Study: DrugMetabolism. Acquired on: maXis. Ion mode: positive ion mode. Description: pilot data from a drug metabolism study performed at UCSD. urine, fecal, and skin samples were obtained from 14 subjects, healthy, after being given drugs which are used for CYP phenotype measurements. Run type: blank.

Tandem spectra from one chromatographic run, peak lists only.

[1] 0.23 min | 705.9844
644.009:999 645.007:177 705.984:161 397.323:40 573.323:33 582.997:30

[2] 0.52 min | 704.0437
644.009:999 645.007:189 646.015:115 251.896:38 364.838:34 468.897:33 643.861:31

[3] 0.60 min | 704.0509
644.012:999 645.013:248 646.018:92 643.944:40

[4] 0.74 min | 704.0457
644.010:999 645.006:115 643.931:57 638.047:34 464.766:33

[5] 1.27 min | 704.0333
644.016:999 645.003:154 646.011:55 616.831:45

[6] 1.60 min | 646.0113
644.011:999 646.016:105 533.358:54 643.776:37 633.195:35 426.812:34 405.932:32

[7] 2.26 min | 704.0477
644.012:999 645.018:227 643.953:108 448.840:38 700.839:33 135.001:31

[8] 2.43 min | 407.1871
407.191:999 405.254:182 201.961:106 383.994:104 348.932:91 169.814:63 223.123:61 292.898:53

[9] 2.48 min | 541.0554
271.033:999 156.010:495 273.028:161 272.031:158 222.996:67 498.949:59 83.023:56 410.112:53 436.946:51 270.954:42 412.933:39 419.954:39 314.996:36 521.256:36

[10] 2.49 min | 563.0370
293.013:999 294.012:165 440.960:141 156.012:113 495.039:101 184.077:98 544.285:98 478.904:95 424.862:92 418.950:87 349.046:81 298.986:78 496.508:78 251.063:75

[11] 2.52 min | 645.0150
645.014:999 575.641:409 508.780:393 311.170:283 556.955:283 147.005:267 429.289:267 528.835:244 540.928:244 327.846:236 449.976:212 583.819:212 226.962:204 394.009:204

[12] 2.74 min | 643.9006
641.306:999 255.132:735 580.831:735 214.919:679 217.917:679 450.930:641 254.890:566 430.772:528 488.158:490 298.924:471 580.943:434 408.835:415 410.914:396 388.061:377
